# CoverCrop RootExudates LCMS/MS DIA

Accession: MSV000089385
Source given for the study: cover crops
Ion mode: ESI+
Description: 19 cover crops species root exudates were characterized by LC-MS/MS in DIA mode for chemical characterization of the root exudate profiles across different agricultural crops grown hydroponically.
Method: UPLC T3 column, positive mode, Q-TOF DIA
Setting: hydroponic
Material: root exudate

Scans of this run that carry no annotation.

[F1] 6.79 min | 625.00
# strong [40-100%]
511.158 / 265.108
# medium [10-40%]
149.024 / 512.163 / 287.173 / 207.066
# weak [0-10%]
447.293 / 266.111 / 287.090 / 513.165 / 453.115 / 527.132 / 288.177 / 383.183 / 339.155 / 189.055 / 150.027 / 208.069 / 329.136 / 247.058

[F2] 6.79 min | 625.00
# strong [40-100%]
511.158
# medium [10-40%]
265.108 / 149.024 / 512.161 / 207.065
# weak [0-10%]
266.111 / 287.173 / 447.292 / 287.089 / 527.131 / 453.116 / 513.166 / 339.156 / 189.055 / 150.027 / 208.069 / 329.136

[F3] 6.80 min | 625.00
# strong [40-100%]
511.158
# medium [10-40%]
265.108 / 512.161 / 149.024 / 207.066
# weak [0-10%]
266.112 / 513.164 / 287.089 / 447.293 / 527.132 / 339.156 / 453.115

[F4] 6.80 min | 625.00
# strong [40-100%]
511.158
# medium [10-40%]
265.108 / 512.162 / 149.024 / 207.065
# weak [0-10%]
266.111 / 513.165 / 339.155 / 453.116 / 287.089 / 527.131 / 447.293 / 329.136

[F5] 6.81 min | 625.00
# strong [40-100%]
511.157
# medium [10-40%]
265.107 / 512.161 / 149.024 / 207.066
# weak [0-10%]
513.164 / 266.111 / 453.116 / 339.154 / 287.089 / 527.131 / 329.137

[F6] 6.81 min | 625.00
# strong [40-100%]
511.157
# medium [10-40%]
265.108 / 512.161 / 149.024 / 207.066
# weak [0-10%]
453.116 / 266.111 / 287.089 / 329.136 / 339.152 / 527.131 / 513.164 / 305.100 / 208.069

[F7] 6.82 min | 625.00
# strong [40-100%]
511.158
# medium [10-40%]
265.107 / 207.066 / 512.161 / 149.024
# weak [0-10%]
453.116 / 266.111 / 513.164 / 305.100 / 527.132 / 287.090 / 329.136 / 208.069 / 247.058 / 339.148 / 491.318 / 150.027

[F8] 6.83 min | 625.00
# strong [40-100%]
511.158
# medium [10-40%]
265.107 / 207.065 / 512.160 / 149.024
# weak [0-10%]
453.115 / 513.167 / 266.111 / 305.100 / 287.089 / 527.131 / 208.069 / 247.058 / 425.157 / 491.318

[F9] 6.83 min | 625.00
# strong [40-100%]
511.158
# medium [10-40%]
265.107 / 207.066 / 512.161 / 149.024
# weak [0-10%]
453.116 / 266.111 / 305.100 / 513.166 / 527.132 / 287.089 / 208.069 / 425.158 / 247.058

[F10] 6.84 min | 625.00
# strong [40-100%]
511.157
# medium [10-40%]
265.107 / 512.161 / 207.065 / 149.024
# weak [0-10%]
453.115 / 266.111 / 305.100 / 513.165 / 527.131 / 287.090 / 208.069 / 247.058 / 425.157 / 491.318

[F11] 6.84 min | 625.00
# strong [40-100%]
511.158
# medium [10-40%]
265.107 / 512.161 / 207.066 / 149.024
# weak [0-10%]
453.116 / 513.165 / 266.111 / 305.100 / 527.132 / 287.090 / 208.069 / 247.058

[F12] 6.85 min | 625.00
# strong [40-100%]
511.158
# medium [10-40%]
265.107 / 207.066 / 512.161 / 149.024
# weak [0-10%]
453.115 / 266.111 / 305.100 / 513.165 / 507.184 / 527.131 / 208.069 / 287.090 / 445.276 / 201.047 / 279.094 / 247.058 / 491.319

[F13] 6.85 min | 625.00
# strong [40-100%]
511.157
# medium [10-40%]
207.066 / 265.108 / 149.024 / 512.161 / 453.115
# weak [0-10%]
507.184 / 297.040 / 266.111 / 305.100 / 513.166 / 189.055 / 355.081 / 208.069 / 445.277 / 454.118 / 274.275 / 527.132 / 279.094 / 201.047 / 287.090 / 247.058 / 413.124 / 491.318 / 229.048 / 121.029 / 502.205 / 150.027

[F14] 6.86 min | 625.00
# strong [40-100%]
511.158 / 149.024 / 453.116 / 207.066
# medium [10-40%]
265.107 / 512.161 / 297.040 / 355.081 / 189.055 / 454.119 / 413.124
# weak [0-10%]
274.274 / 208.069 / 121.029 / 266.111 / 305.100 / 507.184 / 150.027 / 229.048 / 513.161 / 445.277 / 475.098 / 469.082 / 287.090 / 298.043 / 356.084 / 527.131 / 201.047

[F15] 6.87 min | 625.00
# strong [40-100%]
511.157 / 149.024 / 207.066 / 453.115 / 297.040 / 265.108
# medium [10-40%]
355.082 / 189.055 / 413.124 / 512.161 / 454.119 / 121.029 / 274.275
# weak [0-10%]
208.069 / 298.043 / 356.085 / 475.098 / 229.048 / 266.111 / 469.082 / 150.027 / 414.127 / 305.100 / 339.157 / 247.097 / 445.277 / 190.059 / 287.090

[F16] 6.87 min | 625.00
# strong [40-100%]
453.116 / 149.024 / 511.158 / 207.065 / 355.082 / 297.040 / 189.055
# medium [10-40%]
265.108 / 413.123 / 512.161 / 454.120 / 121.029 / 356.085 / 274.274
# weak [0-10%]
229.047 / 414.127 / 298.044 / 475.098 / 150.027 / 469.082 / 208.069 / 247.097 / 266.111 / 339.156 / 190.059 / 455.121 / 305.100 / 513.168

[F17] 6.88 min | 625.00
# strong [40-100%]
453.116 / 149.024 / 297.040 / 207.065
# medium [10-40%]
511.158 / 355.082 / 189.055 / 413.123 / 265.107 / 454.118 / 121.029 / 512.161
# weak [0-10%]
356.085 / 298.044 / 414.126 / 229.047 / 150.027 / 247.096 / 274.274 / 469.081 / 475.098 / 208.070 / 190.058 / 266.111 / 339.156 / 455.120 / 289.188 / 513.163

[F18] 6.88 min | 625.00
# strong [40-100%]
453.115 / 149.023 / 297.039
# medium [10-40%]
355.081 / 207.065 / 189.055 / 511.157 / 454.118 / 413.124 / 265.107 / 121.029
# weak [0-10%]
298.044 / 512.161 / 356.085 / 414.126 / 229.047 / 150.027 / 289.189 / 208.069 / 247.096 / 469.081 / 455.120 / 475.097 / 190.058 / 274.275 / 266.111

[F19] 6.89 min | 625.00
# strong [40-100%]
453.116 / 149.024 / 297.040
# medium [10-40%]
355.081 / 207.066 / 189.055 / 454.119 / 413.124 / 511.158 / 265.108
# weak [0-10%]
121.029 / 298.044 / 289.189 / 356.085 / 414.127 / 150.028 / 229.048 / 208.069 / 455.121 / 512.161 / 247.097 / 469.081 / 475.098 / 190.059

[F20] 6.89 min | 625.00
# strong [40-100%]
453.116 / 149.024 / 297.040
# medium [10-40%]
355.081 / 207.065 / 454.119 / 189.055 / 413.124 / 289.189
# weak [0-10%]
511.158 / 121.029 / 265.108 / 298.043 / 356.086 / 150.028 / 414.127 / 229.048 / 208.068 / 455.121 / 469.082 / 475.098 / 247.097 / 190.059 / 512.162

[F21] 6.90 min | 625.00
# strong [40-100%]
453.115 / 149.023 / 297.040
# medium [10-40%]
207.066 / 355.082 / 454.119 / 189.055 / 413.124 / 289.189
# weak [0-10%]
511.157 / 121.029 / 265.107 / 298.042 / 356.085 / 150.027 / 414.126 / 229.048 / 475.098 / 455.120 / 469.082 / 208.069 / 290.192 / 247.096 / 190.059 / 512.161

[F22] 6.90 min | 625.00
# strong [40-100%]
453.115 / 149.023
# medium [10-40%]
297.040 / 207.066 / 355.081 / 454.119 / 289.189 / 413.123 / 189.055 / 511.157
# weak [0-10%]
265.108 / 121.029 / 150.027 / 298.043 / 356.085 / 475.098 / 455.122 / 414.126 / 229.047 / 290.192 / 208.069 / 512.161 / 469.081

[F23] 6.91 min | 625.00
# strong [40-100%]
453.116 / 149.023
# medium [10-40%]
207.066 / 289.189 / 297.040 / 355.082 / 511.158 / 454.119 / 413.124 / 189.055 / 265.108
# weak [0-10%]
121.029 / 512.161 / 150.027 / 290.193 / 475.098 / 298.043 / 356.085 / 229.048 / 455.121 / 208.069 / 414.127 / 469.081

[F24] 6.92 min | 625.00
# strong [40-100%]
453.116 / 149.024
# medium [10-40%]
207.066 / 289.189 / 511.158 / 297.040 / 355.082 / 454.119 / 413.124 / 189.055 / 265.108 / 121.029
# weak [0-10%]
512.161 / 475.098 / 290.192 / 150.028 / 356.085 / 298.043 / 229.048 / 208.069 / 414.127 / 327.142 / 469.082 / 455.123 / 502.205 / 247.097 / 266.111 / 305.100

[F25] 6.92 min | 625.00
# strong [40-100%]
453.116 / 149.024
# medium [10-40%]
207.065 / 297.039 / 355.081 / 511.157 / 289.189 / 413.123 / 189.055 / 454.120 / 265.107 / 121.029
# weak [0-10%]
475.097 / 512.161 / 298.043 / 356.085 / 327.142 / 229.047 / 208.069 / 414.127 / 150.027 / 469.081 / 290.192 / 395.073 / 247.097 / 455.121 / 266.111 / 427.209

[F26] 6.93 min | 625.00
# strong [40-100%]
453.116 / 149.024
# medium [10-40%]
297.040 / 207.066 / 355.082 / 454.119 / 413.124 / 189.055 / 511.158 / 265.108 / 121.029 / 289.189
# weak [0-10%]
475.098 / 298.043 / 327.142 / 356.085 / 229.048 / 150.028 / 414.127 / 208.069 / 512.161 / 469.081 / 339.157 / 455.125 / 395.073 / 247.097 / 427.209 / 190.058

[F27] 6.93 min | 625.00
# strong [40-100%]
453.116 / 149.024
# medium [10-40%]
297.040 / 207.066 / 355.082 / 454.120 / 189.055 / 413.124 / 121.029 / 265.108
# weak [0-10%]
511.157 / 475.097 / 339.157 / 298.043 / 356.085 / 289.189 / 327.142 / 229.047 / 455.122 / 150.027 / 414.127 / 469.081 / 208.069 / 395.075 / 247.097 / 427.210 / 190.059

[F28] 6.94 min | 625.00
# strong [40-100%]
453.116 / 149.024
# medium [10-40%]
297.040 / 207.066 / 355.081 / 454.119 / 413.123 / 189.055
# weak [0-10%]
121.029 / 265.107 / 339.157 / 475.097 / 298.043 / 356.085 / 229.048 / 150.027 / 327.142 / 455.122 / 414.127 / 511.158 / 469.081 / 289.189 / 208.069 / 395.073 / 247.097

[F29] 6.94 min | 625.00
# strong [40-100%]
453.116 / 149.024
# medium [10-40%]
297.040 / 207.065 / 454.119 / 355.081 / 413.123 / 189.055
# weak [0-10%]
339.157 / 121.029 / 265.107 / 475.097 / 356.085 / 298.043 / 229.047 / 150.026 / 455.122 / 327.142 / 414.127 / 469.082 / 208.069 / 395.073

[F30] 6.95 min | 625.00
# strong [40-100%]
453.116 / 149.024
# medium [10-40%]
297.040 / 207.065 / 355.081 / 454.120 / 413.123 / 189.055
# weak [0-10%]
121.029 / 339.157 / 265.106 / 475.098 / 365.170 / 150.027 / 298.043 / 356.085 / 229.048 / 414.127 / 469.082 / 455.123 / 208.069 / 327.142 / 395.073

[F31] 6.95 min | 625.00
# strong [40-100%]
453.116 / 149.024
# medium [10-40%]
297.040 / 207.065 / 355.081 / 454.119 / 365.170 / 413.123 / 189.055 / 265.101 / 121.029
# weak [0-10%]
339.157 / 475.097 / 356.085 / 298.043 / 150.027 / 229.047 / 414.127 / 455.123 / 469.081 / 237.076 / 208.069 / 247.077 / 366.174 / 146.982 / 395.072 / 149.147 / 204.980

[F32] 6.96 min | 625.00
# strong [40-100%]
453.116 / 149.024 / 365.170 / 297.039
# medium [10-40%]
207.066 / 355.081 / 454.119 / 413.123 / 189.055 / 265.093 / 121.029 / 475.097
# weak [0-10%]
366.174 / 247.076 / 146.982 / 150.027 / 298.043 / 356.085 / 339.156 / 229.047 / 414.127 / 237.076 / 469.081 / 208.068 / 455.120 / 453.331 / 204.981 / 149.147

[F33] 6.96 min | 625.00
# strong [40-100%]
365.170 / 453.116 / 149.024
# medium [10-40%]
297.040 / 207.066 / 355.081 / 265.089 / 454.119 / 413.123 / 189.055 / 366.174 / 121.029 / 146.982 / 247.073 / 475.098
# weak [0-10%]
356.085 / 150.027 / 298.043 / 229.048 / 339.157 / 469.082 / 414.127 / 225.196 / 208.069 / 237.076 / 365.364 / 455.120 / 425.157

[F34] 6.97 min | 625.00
# strong [40-100%]
365.170 / 453.116 / 149.024
# medium [10-40%]
207.066 / 265.086 / 297.040 / 355.081 / 366.174 / 413.123 / 146.982 / 454.118 / 189.055 / 247.072
# weak [0-10%]
121.029 / 225.197 / 475.097 / 339.157 / 150.027 / 365.364 / 100.113 / 425.158 / 356.085 / 98.985 / 298.043 / 84.081 / 229.048 / 469.081 / 143.118

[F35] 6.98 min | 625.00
# strong [40-100%]
365.171 / 453.115
# medium [10-40%]
149.024 / 265.084 / 207.065 / 225.197 / 366.174 / 297.039 / 355.081 / 146.982 / 339.157 / 247.072
# weak [0-10%]
413.123 / 454.119 / 189.055 / 100.112 / 121.029 / 84.081 / 475.098 / 143.118 / 425.157 / 365.364 / 469.147 / 417.245 / 98.985 / 497.142 / 229.048 / 321.144

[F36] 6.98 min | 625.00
# strong [40-100%]
365.170
# medium [10-40%]
225.197 / 149.024 / 453.115 / 339.157 / 265.085 / 207.066 / 366.174 / 100.112 / 146.982 / 247.072 / 297.040 / 355.081 / 469.147 / 143.118
# weak [0-10%]
497.141 / 84.082 / 413.123 / 189.055 / 417.245 / 454.119 / 425.158 / 340.161 / 226.199 / 475.097 / 121.029 / 83.086 / 229.048

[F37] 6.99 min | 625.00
# strong [40-100%]
365.170 / 225.197 / 339.157
# medium [10-40%]
497.142 / 149.024 / 469.147 / 100.112 / 207.065 / 265.086 / 453.116 / 143.118 / 366.174 / 146.982 / 417.245 / 297.040 / 247.072 / 355.082 / 84.081 / 340.161
# weak [0-10%]
189.055 / 413.124 / 83.086 / 498.146 / 226.200 / 341.066 / 265.108 / 425.158 / 470.151

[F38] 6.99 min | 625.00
# strong [40-100%]
497.142 / 225.197 / 339.157 / 365.171 / 469.147 / 149.023
# medium [10-40%]
207.066 / 100.112 / 498.145 / 265.106 / 143.118 / 417.245 / 341.066 / 453.115 / 189.055 / 172.076 / 297.040 / 413.124 / 193.050 / 355.081 / 265.089 / 457.150 / 340.160 / 470.151 / 83.086 / 226.200 / 322.142
# weak [0-10%]
251.092

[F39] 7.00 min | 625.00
# strong [40-100%]
497.142
# medium [10-40%]
339.156 / 225.197 / 149.024 / 469.147 / 207.066 / 498.146 / 265.106 / 341.066 / 417.246 / 365.171 / 100.112 / 413.124 / 189.055 / 172.076 / 193.050 / 457.150
# weak [0-10%]
297.040 / 355.082 / 143.118 / 251.092 / 322.142 / 453.114 / 491.264 / 470.151 / 587.176 / 399.109 / 201.047

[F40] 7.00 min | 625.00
# strong [40-100%]
497.142
# medium [10-40%]
149.023 / 207.065 / 498.145 / 341.066 / 265.107 / 417.245 / 469.147 / 413.123 / 339.156 / 225.197 / 189.055 / 457.149 / 193.049 / 355.081
# weak [0-10%]
297.040 / 251.092 / 172.076 / 587.176 / 100.112 / 201.047 / 279.094 / 491.265 / 322.142 / 399.108 / 365.172 / 229.047 / 579.369

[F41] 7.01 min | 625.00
# strong [40-100%]
497.142
# medium [10-40%]
207.065 / 149.023 / 265.108 / 498.145 / 341.065 / 417.245 / 413.123 / 189.055 / 355.081 / 193.050 / 457.150 / 587.176 / 251.092
# weak [0-10%]
297.040 / 485.236 / 339.154 / 469.147 / 491.264 / 579.369 / 229.048 / 279.094 / 172.076 / 201.047 / 399.108 / 225.197 / 453.113 / 84.960

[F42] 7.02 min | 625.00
# strong [40-100%]
497.142 / 207.065 / 149.024
# medium [10-40%]
265.107 / 417.245 / 413.123 / 341.066 / 498.145 / 485.236 / 189.055 / 355.081 / 587.175 / 309.132 / 193.050 / 297.040 / 491.264 / 579.370 / 457.150
# weak [0-10%]
251.092 / 201.047 / 279.094 / 425.157 / 511.156 / 229.047 / 84.960 / 319.188 / 337.141 / 453.113

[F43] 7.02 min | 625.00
# strong [40-100%]
497.142 / 207.066 / 149.024 / 309.132 / 485.236 / 417.245 / 265.107
# medium [10-40%]
413.123 / 511.156 / 498.146 / 341.066 / 355.082 / 579.370 / 491.264 / 189.055 / 279.095 / 587.176 / 201.047 / 425.158 / 337.141 / 297.040 / 84.960 / 229.048 / 91.055 / 305.180 / 319.189 / 193.050 / 486.241

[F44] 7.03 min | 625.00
# strong [40-100%]
309.132 / 207.066 / 485.236 / 497.142 / 149.024 / 417.246
# medium [10-40%]
265.108 / 511.157 / 270.244 / 413.124 / 579.371 / 116.070 / 310.136 / 91.055 / 337.141 / 201.048 / 189.056 / 491.263 / 330.265 / 279.095 / 355.082 / 115.055 / 498.146 / 305.179 / 341.066 / 425.158 / 84.960 / 297.040

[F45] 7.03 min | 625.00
# strong [40-100%]
309.132
# medium [10-40%]
270.243 / 207.066 / 149.024 / 497.142 / 485.236 / 116.071 / 417.245 / 511.157 / 330.265 / 265.107 / 413.123 / 310.136 / 91.055 / 579.370
# weak [0-10%]
115.055 / 491.263 / 189.055 / 389.316 / 355.081 / 337.139 / 135.081 / 461.216 / 117.071 / 279.094 / 305.180 / 107.086 / 229.047

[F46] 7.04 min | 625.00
# strong [40-100%]
309.131 / 270.243
# medium [10-40%]
497.142 / 207.066 / 116.071 / 149.024 / 330.265 / 485.235 / 417.245 / 511.157 / 310.135 / 413.123 / 265.108 / 389.317 / 91.054
# weak [0-10%]
115.055 / 579.370 / 135.081 / 117.071 / 355.081 / 189.055 / 341.066 / 498.145 / 429.190 / 461.216 / 271.246 / 471.234 / 107.085

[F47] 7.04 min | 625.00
# strong [40-100%]
309.131
# medium [10-40%]
270.243 / 497.141 / 207.066 / 116.070 / 149.024 / 330.264 / 413.123 / 310.135 / 265.107 / 389.316 / 417.244 / 91.055
# weak [0-10%]
511.156 / 471.235 / 485.234 / 341.065 / 498.145 / 289.264 / 115.054 / 135.081 / 189.055 / 355.081 / 513.279 / 117.070 / 429.189 / 229.048 / 579.369

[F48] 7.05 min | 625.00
# strong [40-100%]
309.131 / 497.141
# medium [10-40%]
270.243 / 207.065 / 149.024 / 116.070 / 413.123 / 330.265 / 310.135 / 265.107 / 91.055 / 389.316 / 341.065 / 498.145 / 417.244 / 429.188
# weak [0-10%]
471.235 / 513.280 / 289.264 / 115.055 / 355.081 / 189.055 / 240.233 / 135.081 / 193.050 / 117.070 / 297.040 / 511.155

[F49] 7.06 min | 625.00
# strong [40-100%]
309.131 / 497.142 / 240.233
# medium [10-40%]
207.065 / 149.023 / 270.243 / 265.107 / 413.123 / 429.189 / 341.066 / 310.135 / 116.071 / 498.146 / 91.054 / 513.279 / 471.235 / 445.270 / 417.244 / 189.055 / 355.081 / 330.265 / 289.264
# weak [0-10%]
241.235 / 115.055 / 135.081 / 389.316 / 279.094 / 193.050

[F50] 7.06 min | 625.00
# strong [40-100%]
240.232
# medium [10-40%]
309.131 / 497.142 / 207.065 / 445.270 / 241.236 / 149.024 / 265.107 / 429.189
# weak [0-10%]
423.289 / 413.123 / 471.235 / 341.066 / 498.146 / 513.277 / 485.236 / 310.135 / 91.054 / 270.243 / 206.046 / 417.243 / 279.094 / 201.047 / 461.238 / 189.056 / 115.055 / 355.081 / 511.157

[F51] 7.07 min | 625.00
# strong [40-100%]
240.233
# medium [10-40%]
445.270 / 423.289 / 265.107 / 207.065 / 241.235 / 511.158 / 149.023 / 339.156 / 497.142 / 206.046
# weak [0-10%]
309.132 / 471.235 / 461.239 / 429.189 / 446.272 / 485.236 / 513.278 / 279.094 / 307.272 / 201.047 / 365.277 / 395.169 / 413.123 / 183.175 / 424.292 / 189.055 / 91.054
